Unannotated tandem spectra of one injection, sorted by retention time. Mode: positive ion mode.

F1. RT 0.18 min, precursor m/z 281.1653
• peak 121.0271 4
• peak 122.0297 3
• peak 123.0323 3
• peak 149.0210 53
• peak 150.0238 80
• peak 151.0258 100
• peak 205.0823 5
• peak 206.0863 8
• peak 207.0883 18

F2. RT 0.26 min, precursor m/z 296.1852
• peak 121.0271 3
• peak 149.0212 100
• peak 205.0828 18
• peak 279.1549 20

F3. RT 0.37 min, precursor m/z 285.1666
• peak 104.9909 28
• peak 120.9647 47
• peak 135.0007 26
• peak 155.0283 19
• peak 165.0108 18
• peak 202.9660 100
• peak 203.0553 9
• peak 225.0307 54
• peak 229.1005 11
• peak 285.1630 99

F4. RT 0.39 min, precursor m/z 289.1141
• peak 61.9996 6
• peak 87.9781 3
• peak 105.0038 51
• peak 149.0209 2
• peak 202.1156 2
• peak 207.0352 1
• peak 245.1259 2
• peak 289.1136 100

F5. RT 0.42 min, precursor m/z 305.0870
• peak 120.9769 100
• peak 135.0061 8
• peak 222.1349 9
• peak 223.0637 9
• peak 223.0916 15
• peak 223.1405 53
• peak 245.0732 12
• peak 245.1502 8
• peak 287.1191 12
• peak 288.1409 9

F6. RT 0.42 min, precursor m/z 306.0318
• peak 120.9770 4
• peak 133.0707 3
• peak 175.0453 3
• peak 224.0294 100
• peak 248.0924 5
• peak 264.9833 3
• peak 265.1173 27
• peak 289.1138 4
• peak 289.1456 3
• peak 306.0318 22

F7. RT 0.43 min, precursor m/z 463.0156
• peak 104.9910 4
• peak 135.0029 51
• peak 186.9955 4
• peak 217.0059 6
• peak 268.9973 4
• peak 299.0078 100
• peak 299.1175 6
• peak 381.1190 4
• peak 381.1693 44
• peak 463.0138 51

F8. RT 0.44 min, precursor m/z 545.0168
• peak 135.0026 47
• peak 267.1321 12
• peak 268.9996 14
• peak 299.0089 100
• peak 301.1378 19
• peak 303.1200 53
• peak 381.0170 10
• peak 381.1689 27
• peak 463.0207 33
• peak 545.0220 96

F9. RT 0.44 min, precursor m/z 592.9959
• peak 284.9699 17
• peak 315.0963 23
• peak 337.1031 35
• peak 344.9826 11
• peak 346.9903 28
• peak 428.9816 16
• peak 495.1409 10
• peak 510.9948 23
• peak 533.0685 15
• peak 593.0001 100

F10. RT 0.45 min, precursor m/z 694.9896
• peak 409.0717 30
• peak 409.1680 95
• peak 425.1358 62
• peak 530.9865 23
• peak 579.5345 71
• peak 580.5338 100
• peak 613.3027 22
• peak 635.1896 24
• peak 635.2460 23
• peak 694.9928 26

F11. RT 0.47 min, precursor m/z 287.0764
• peak 122.9654 6
• peak 128.9511 6
• peak 136.9382 6
• peak 201.0846 58
• peak 203.1397 9
• peak 205.0835 9
• peak 242.9577 9
• peak 245.1543 7
• peak 269.1736 5
• peak 287.0767 100

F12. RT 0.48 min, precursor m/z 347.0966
• peak 120.9662 100
• peak 201.0874 4
• peak 265.1188 3
• peak 287.0770 99
• peak 311.2038 3
• peak 329.2115 8
• peak 347.0974 91

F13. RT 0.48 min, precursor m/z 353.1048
• peak 87.9767 3
• peak 104.9923 10
• peak 128.9522 2
• peak 152.9655 2
• peak 184.1095 2
• peak 271.1033 40
• peak 293.0826 63
• peak 311.0952 2
• peak 353.1054 100

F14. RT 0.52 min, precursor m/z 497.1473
• peak 111.0917 1
• peak 271.0652 1
• peak 271.1022 42
• peak 435.1031 1
• peak 437.1912 16
• peak 438.1949 1
• peak 439.2006 3
• peak 497.1499 100

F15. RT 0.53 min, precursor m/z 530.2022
• peak 288.1024 3
• peak 303.1425 4
• peak 304.0680 100
• peak 304.1206 4
• peak 304.1416 3
• peak 409.1649 6
• peak 410.1698 5
• peak 415.2576 3
• peak 454.1719 5
• peak 513.3611 4

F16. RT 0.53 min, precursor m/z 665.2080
• peak 279.2037 3
• peak 409.1605 100
• peak 410.1647 4
• peak 437.1912 22
• peak 438.1922 20
• peak 439.1285 2
• peak 439.2029 3
• peak 453.1606 3
• peak 605.2090 2
• peak 665.2015 12

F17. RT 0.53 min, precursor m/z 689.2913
• peak 409.1622 100
• peak 410.1648 3
• peak 411.1674 3
• peak 425.1363 9
• peak 437.1912 16
• peak 689.2919 26

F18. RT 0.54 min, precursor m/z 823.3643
• peak 409.1603 55
• peak 437.1910 100
• peak 823.3616 23

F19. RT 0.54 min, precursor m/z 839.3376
• peak 425.1342 50
• peak 453.1649 100
• peak 839.3362 13

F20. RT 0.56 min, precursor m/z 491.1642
• peak 119.0832 2
• peak 369.0733 3
• peak 409.1602 100
• peak 429.0175 3
• peak 431.1396 6
• peak 474.2123 5

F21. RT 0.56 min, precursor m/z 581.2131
• peak 128.9532 91
• peak 293.0898 18
• peak 303.1092 18
• peak 355.0848 59
• peak 355.1871 18
• peak 437.1878 100
• peak 477.1529 17
• peak 519.1330 19
• peak 519.2147 39
• peak 581.2154 19

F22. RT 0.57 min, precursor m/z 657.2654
• peak 409.1611 100
• peak 431.1380 23
• peak 437.1932 60
• peak 438.2011 10
• peak 439.2003 9
• peak 595.1194 3
• peak 595.1970 10
• peak 597.1072 4
• peak 597.2137 3
• peak 616.1790 17

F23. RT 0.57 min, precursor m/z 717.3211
• peak 437.1941 100
• peak 438.1956 29
• peak 439.1987 23
• peak 453.1707 11

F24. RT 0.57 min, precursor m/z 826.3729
• peak 409.1609 13
• peak 410.1617 25
• peak 411.1700 22
• peak 412.1699 11
• peak 412.2768 4
• peak 437.1898 42
• peak 438.1948 90
• peak 439.1981 99
• peak 440.2000 51
• peak 826.3749 100

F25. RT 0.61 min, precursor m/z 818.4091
• peak 119.0859 10
• peak 135.0806 3
• peak 267.1223 2
• peak 281.1388 6
• peak 387.1804 30
• peak 404.2066 20
• peak 415.2108 100
• peak 432.2376 55
• peak 818.4087 29

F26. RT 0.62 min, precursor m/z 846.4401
• peak 119.0856 14
• peak 135.0804 7
• peak 281.1379 16
• peak 295.1173 7
• peak 397.2008 7
• peak 413.8936 3
• peak 415.2099 100
• peak 432.2366 63
• peak 846.4390 18

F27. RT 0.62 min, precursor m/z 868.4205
• peak 437.1924 3
• peak 438.1945 3
• peak 453.1662 100
• peak 454.1707 98

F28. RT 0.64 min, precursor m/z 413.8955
• peak 88.1132 41
• peak 119.0836 100
• peak 134.0693 23
• peak 247.1376 25
• peak 263.1284 33
• peak 280.1245 20
• peak 379.2136 47
• peak 387.2108 32
• peak 397.2181 32
• peak 397.2949 48

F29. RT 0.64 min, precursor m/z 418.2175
• peak 119.0855 53
• peak 120.0882 53
• peak 121.0927 14
• peak 122.0938 4
• peak 135.0784 4
• peak 136.0819 3
• peak 284.1479 3
• peak 400.2169 3
• peak 401.1962 9
• peak 418.2196 100

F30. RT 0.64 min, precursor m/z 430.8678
• peak 119.0854 8
• peak 133.0647 100
• peak 135.0794 6
• peak 151.0731 6
• peak 279.1214 19
• peak 280.1284 3
• peak 297.1323 60
• peak 413.1886 3
• peak 414.1960 11
• peak 415.2018 8

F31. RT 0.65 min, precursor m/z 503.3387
• peak 88.0754 3
• peak 88.1131 100
• peak 89.1165 23
• peak 119.0855 2
• peak 373.2502 7
• peak 415.2108 5
• peak 416.2184 3
• peak 437.1974 3
• peak 485.2998 3

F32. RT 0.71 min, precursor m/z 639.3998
• peak 119.0863 4
• peak 224.1702 3
• peak 225.1961 100
• peak 415.2122 9
• peak 437.1946 9
• peak 535.1604 15
• peak 639.3969 69

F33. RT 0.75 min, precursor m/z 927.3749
• peak 453.1579 9
• peak 513.1789 100
• peak 867.3602 44
• peak 927.3820 73

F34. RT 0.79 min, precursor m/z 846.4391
• peak 119.0854 11
• peak 135.0802 4
• peak 281.1380 13
• peak 295.1171 4
• peak 397.2011 4
• peak 415.2101 100
• peak 432.2367 38
• peak 846.4405 13

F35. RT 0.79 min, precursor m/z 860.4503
• peak 119.0850 7
• peak 133.1008 4
• peak 281.1382 3
• peak 415.2093 35
• peak 429.2258 100
• peak 432.2391 16
• peak 445.2465 4
• peak 446.2530 73
• peak 473.2664 4
• peak 474.2732 8

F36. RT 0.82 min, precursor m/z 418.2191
• peak 119.0854 37
• peak 120.0890 32
• peak 121.0919 9
• peak 133.0651 5
• peak 135.0796 9
• peak 136.0837 5
• peak 191.1063 8
• peak 209.1183 6
• peak 249.1102 4
• peak 418.2202 100

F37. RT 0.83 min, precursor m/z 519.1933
• peak 416.2155 6
• peak 437.1934 100
• peak 459.1742 22
• peak 502.2864 4
• peak 519.1963 20

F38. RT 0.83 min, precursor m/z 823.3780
• peak 409.1723 24
• peak 437.1932 100
• peak 823.3784 55

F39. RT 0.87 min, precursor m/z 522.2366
• peak 260.9926 4
• peak 337.0243 9
• peak 393.0856 36
• peak 437.1934 4
• peak 449.1495 100
• peak 460.1812 4
• peak 466.1718 3
• peak 505.2132 11
• peak 522.2370 24

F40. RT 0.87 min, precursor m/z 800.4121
• peak 119.0854 8
• peak 281.1359 6
• peak 313.1183 7
• peak 369.1806 46
• peak 386.2092 28
• peak 415.2113 100
• peak 432.2359 33
• peak 449.1503 4
• peak 522.2362 3
• peak 800.4093 39

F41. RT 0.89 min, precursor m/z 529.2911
• peak 59.0630 3
• peak 115.0851 3
• peak 119.0862 2
• peak 395.0781 2
• peak 409.1748 22
• peak 416.2132 5
• peak 473.1442 100
• peak 529.2927 36

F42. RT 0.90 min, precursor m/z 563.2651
• peak 59.0627 6
• peak 149.1060 1
• peak 437.1914 2
• peak 459.1738 22
• peak 501.1625 1
• peak 503.2151 1
• peak 563.2609 100

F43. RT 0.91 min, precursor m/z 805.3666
• peak 391.1781 18
• peak 407.1810 3
• peak 421.2072 3
• peak 437.1923 100
• peak 805.3683 44

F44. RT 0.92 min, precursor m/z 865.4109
• peak 416.2100 2
• peak 433.1814 4
• peak 434.1828 5
• peak 437.1959 41
• peak 450.2092 2
• peak 451.1446 4
• peak 451.2065 100
• peak 453.1685 7
• peak 481.2280 2
• peak 865.4120 61

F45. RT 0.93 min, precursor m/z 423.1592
• peak 175.0108 1
• peak 219.1711 2
• peak 294.0347 4
• peak 322.2399 2
• peak 341.2048 1
• peak 349.0951 5
• peak 350.0987 15
• peak 405.1756 2
• peak 406.1603 30
• peak 423.1571 100

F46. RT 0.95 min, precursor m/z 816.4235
• peak 133.0654 8
• peak 251.1268 50
• peak 281.1404 8
• peak 385.2001 44
• peak 402.2273 36
• peak 415.2108 100
• peak 419.1786 7
• peak 420.1855 8
• peak 432.2388 48
• peak 816.4246 61

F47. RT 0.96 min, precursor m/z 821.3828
• peak 407.1821 96
• peak 437.1930 100
• peak 453.1660 2
• peak 821.3833 69

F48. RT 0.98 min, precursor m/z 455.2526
• peak 59.0631 26
• peak 455.2538 100

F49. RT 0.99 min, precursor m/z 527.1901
• peak 59.0618 2
• peak 71.0627 3
• peak 454.1834 3
• peak 467.1804 4
• peak 471.1303 96
• peak 527.1969 100

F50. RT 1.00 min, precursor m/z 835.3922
• peak 407.1784 5
• peak 419.1808 3
• peak 420.1807 3
• peak 421.1980 62
• peak 437.1935 100
• peak 438.1902 3
• peak 451.2114 5
• peak 715.4661 2
• peak 835.3951 79

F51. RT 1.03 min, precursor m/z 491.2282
• peak 59.0626 19
• peak 104.1092 1
• peak 120.0861 1
• peak 429.1689 2
• peak 431.2240 4
• peak 432.2109 5
• peak 432.2313 1
• peak 456.2350 1
• peak 473.3186 1
• peak 491.2326 100

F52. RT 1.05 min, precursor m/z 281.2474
• peak 122.0315 4
• peak 123.0341 4
• peak 133.0662 6
• peak 149.0229 51
• peak 150.0261 76
• peak 151.0279 100
• peak 206.0873 8
• peak 207.0907 19
• peak 263.2344 5
• peak 281.2477 19

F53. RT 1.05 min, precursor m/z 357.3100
• peak 59.0618 100
• peak 227.0462 11
• peak 228.0514 11
• peak 256.9615 19
• peak 283.1086 9
• peak 284.1102 30
• peak 340.1747 42
• peak 341.0902 19
• peak 341.1090 8
• peak 357.3062 86

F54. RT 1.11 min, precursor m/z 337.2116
• peak 59.0628 99
• peak 105.0704 4
• peak 119.0858 5
• peak 133.0650 21
• peak 159.1128 6
• peak 187.1101 15
• peak 216.9517 4
• peak 279.0888 7
• peak 319.2531 3
• peak 337.2120 100

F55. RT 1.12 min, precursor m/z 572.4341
• peak 89.0612 2
• peak 133.0856 4
• peak 177.1107 2
• peak 184.0694 3
• peak 185.0724 2
• peak 186.0738 4
• peak 274.2772 3
• peak 415.2526 11
• peak 555.4088 18
• peak 572.4316 100

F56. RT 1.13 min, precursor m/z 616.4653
• peak 229.2163 3
• peak 459.2756 3
• peak 498.1550 8
• peak 556.2662 4
• peak 557.1608 24
• peak 586.2984 8
• peak 586.8116 4
• peak 599.4333 13
• peak 614.2225 5
• peak 616.4571 100

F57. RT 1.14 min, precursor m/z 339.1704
• peak 98.9736 6
• peak 98.9820 6
• peak 128.0636 9
• peak 129.0720 19
• peak 158.9954 14
• peak 219.0149 11
• peak 227.0438 83
• peak 256.9651 22
• peak 283.1091 56
• peak 339.1748 100

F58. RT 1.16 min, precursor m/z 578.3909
• peak 184.0731 37
• peak 502.3284 4
• peak 520.3383 100
• peak 566.3217 3
• peak 578.3918 19

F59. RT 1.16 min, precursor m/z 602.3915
• peak 184.0730 30
• peak 526.3239 5
• peak 544.3378 100
• peak 602.3905 19

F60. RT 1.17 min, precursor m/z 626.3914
• peak 184.0732 15
• peak 550.3278 7
• peak 568.3375 100
• peak 626.3907 15

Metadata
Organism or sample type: Mus musculus
Treatment: high-fat diet
Material: plasma
Strain: C57BL/6
Time: 16 weeks of age
Dataset: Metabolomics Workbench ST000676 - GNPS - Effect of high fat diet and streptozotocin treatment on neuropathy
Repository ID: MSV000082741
